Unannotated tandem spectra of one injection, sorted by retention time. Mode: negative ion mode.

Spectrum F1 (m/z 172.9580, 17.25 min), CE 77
172.9587:6 154.9475:100 136.9376:3 76.9702:29 59.9673:2

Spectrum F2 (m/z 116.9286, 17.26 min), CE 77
116.9287:100 99.9258:39 73.0296:7 49.0395:2

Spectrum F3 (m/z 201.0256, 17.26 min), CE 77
201.0258:9 157.0362:9 59.0139:100

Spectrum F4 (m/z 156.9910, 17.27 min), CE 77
127.9740:11 61.9697:11 59.0140:100

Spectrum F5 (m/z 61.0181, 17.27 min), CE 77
61.0181:100 60.9932:1

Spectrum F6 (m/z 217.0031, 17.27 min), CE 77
197.3818:7 174.9939:33 79.1814:7 63.1901:7 59.0138:100

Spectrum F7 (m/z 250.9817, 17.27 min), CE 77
199.9460:86 80.8500:100 56.1805:85 55.6169:74

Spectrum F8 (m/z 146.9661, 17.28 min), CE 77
128.0551:6 66.0584:5 61.9884:100 45.9935:5

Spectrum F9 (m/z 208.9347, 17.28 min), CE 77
158.1966:100 86.0674:95

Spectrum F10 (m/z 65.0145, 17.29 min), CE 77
65.0146:100

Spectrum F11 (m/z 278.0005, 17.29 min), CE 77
187.1407:96 143.8672:85 70.4906:100 61.9890:100

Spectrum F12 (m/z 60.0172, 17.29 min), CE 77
60.0173:100

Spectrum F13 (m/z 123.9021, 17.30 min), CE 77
123.9022:100 94.0299:17 56.0267:11

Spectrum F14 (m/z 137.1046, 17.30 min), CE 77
137.1050:100 76.9701:13 61.0292:12

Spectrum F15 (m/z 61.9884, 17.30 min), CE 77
61.9884:100 45.9935:7

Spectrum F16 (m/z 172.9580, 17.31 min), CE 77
172.9587:6 154.9476:100 76.9701:20

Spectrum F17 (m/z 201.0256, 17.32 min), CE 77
201.0261:6 194.8473:2 157.0361:7 59.0139:100

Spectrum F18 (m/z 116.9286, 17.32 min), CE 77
116.9287:100 99.9259:36 76.9373:2 73.0295:6 61.0130:2 45.0335:2 43.9416:2

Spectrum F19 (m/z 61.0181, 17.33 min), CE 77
61.0181:100

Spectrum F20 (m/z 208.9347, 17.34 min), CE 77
202.0402:93 156.0284:87 106.5129:91 77.5447:100 72.5052:80 57.4555:89 56.0186:93

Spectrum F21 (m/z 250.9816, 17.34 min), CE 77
196.9953:94 189.1109:80 113.6354:100 77.1949:90 67.1299:88

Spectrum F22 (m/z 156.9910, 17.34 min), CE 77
109.0677:10 98.9651:10 59.0139:100

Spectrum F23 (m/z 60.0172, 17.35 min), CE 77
60.0173:100

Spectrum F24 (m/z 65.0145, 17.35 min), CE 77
65.0146:100 49.6008:5

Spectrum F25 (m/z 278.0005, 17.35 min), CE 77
268.5202:87 248.9175:100 63.4193:84 58.7018:98

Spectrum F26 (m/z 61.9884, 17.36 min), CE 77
61.9884:100 45.9935:7

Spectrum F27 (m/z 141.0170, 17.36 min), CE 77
59.0139:100

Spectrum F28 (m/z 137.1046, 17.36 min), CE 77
137.1045:100 103.1081:13 76.9707:16 59.8998:12

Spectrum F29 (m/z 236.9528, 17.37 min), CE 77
200.9746:5 194.9820:6 116.9288:100 99.9259:39 76.9702:6

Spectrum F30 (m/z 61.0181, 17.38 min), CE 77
61.0181:100 60.9931:1

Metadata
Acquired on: Thermo Orbitrap Exploris 240
Sample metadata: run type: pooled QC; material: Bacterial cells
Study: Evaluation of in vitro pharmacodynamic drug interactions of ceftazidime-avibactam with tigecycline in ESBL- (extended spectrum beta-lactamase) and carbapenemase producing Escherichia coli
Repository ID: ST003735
